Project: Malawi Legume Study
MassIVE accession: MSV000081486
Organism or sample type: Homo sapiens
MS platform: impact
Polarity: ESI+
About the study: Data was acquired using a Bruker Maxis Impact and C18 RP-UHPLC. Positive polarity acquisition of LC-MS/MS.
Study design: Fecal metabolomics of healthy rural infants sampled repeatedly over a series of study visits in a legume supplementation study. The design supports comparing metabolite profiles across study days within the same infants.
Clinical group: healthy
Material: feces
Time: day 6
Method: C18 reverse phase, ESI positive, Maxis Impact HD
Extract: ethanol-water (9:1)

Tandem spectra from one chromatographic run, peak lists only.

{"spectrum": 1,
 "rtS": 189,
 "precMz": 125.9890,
 "peak_list": [[83.995, 73], [84.959, 999], [102.965, 115], [115.945, 71], [120.979, 115]]}

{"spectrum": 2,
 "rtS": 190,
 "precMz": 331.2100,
 "peak_list": [[149.061, 106], [227.941, 65], [268.996, 81], [279.933, 81], [284.089, 75], [295.942, 77], [320.060, 69], [329.158, 65], [329.206, 104], [331.210, 999]]}

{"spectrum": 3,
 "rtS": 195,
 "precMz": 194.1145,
 "peak_list": [[107.047, 104], [110.909, 77], [110.977, 54], [135.044, 151], [162.990, 77], [164.986, 91], [166.958, 67], [170.956, 57], [182.113, 131], [194.118, 999]]}

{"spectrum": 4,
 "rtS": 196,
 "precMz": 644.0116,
 "peak_list": [[86.096, 83], [251.075, 99], [339.213, 97], [407.903, 89], [562.012, 97], [597.444, 97], [601.918, 104], [602.022, 112], [641.007, 164], [644.004, 999]]}

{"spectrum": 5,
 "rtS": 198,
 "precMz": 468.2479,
 "peak_list": [[120.079, 142], [211.125, 152], [268.133, 140], [270.139, 130], [285.160, 375], [343.166, 126], [344.170, 408], [345.172, 254], [466.231, 130], [468.252, 999]]}

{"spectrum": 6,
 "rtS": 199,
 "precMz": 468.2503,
 "peak_list": [[115.051, 149], [175.975, 129], [180.105, 115], [211.125, 98], [270.135, 180], [285.159, 160], [343.164, 191], [344.170, 999], [347.168, 107], [468.246, 732]]}

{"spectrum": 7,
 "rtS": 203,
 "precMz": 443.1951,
 "peak_list": [[167.039, 95], [185.053, 59], [241.075, 403], [259.084, 619], [277.096, 626], [278.091, 112], [295.101, 62], [357.997, 70], [412.836, 73], [443.195, 999]]}

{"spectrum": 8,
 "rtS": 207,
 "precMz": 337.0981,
 "peak_list": [[170.976, 999], [184.944, 466], [185.039, 577], [257.945, 488], [258.963, 510], [289.100, 488], [311.123, 688], [313.020, 510], [331.202, 533], [331.763, 555]]}

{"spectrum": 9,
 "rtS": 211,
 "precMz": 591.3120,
 "peak_list": [[185.054, 63], [211.126, 134], [340.127, 63], [343.166, 999], [344.171, 280], [418.968, 69], [421.120, 71], [427.172, 71], [549.249, 90], [589.311, 192]]}

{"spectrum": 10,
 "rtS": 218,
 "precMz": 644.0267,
 "peak_list": [[172.926, 445], [173.133, 459], [302.932, 486], [394.092, 486], [515.102, 445], [529.556, 527], [557.924, 459], [602.024, 999], [641.009, 594], [641.872, 553]]}

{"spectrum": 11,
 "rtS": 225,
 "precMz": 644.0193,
 "peak_list": [[115.033, 87], [178.093, 77], [303.172, 131], [347.411, 82], [389.271, 85], [416.904, 77], [466.977, 136], [584.183, 92], [641.265, 87], [644.017, 999]]}

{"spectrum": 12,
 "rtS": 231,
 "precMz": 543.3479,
 "peak_list": [[154.128, 46], [187.106, 54], [427.370, 130], [428.364, 76], [438.098, 57], [445.380, 999], [446.383, 314], [463.378, 132], [501.800, 63], [504.096, 54]]}
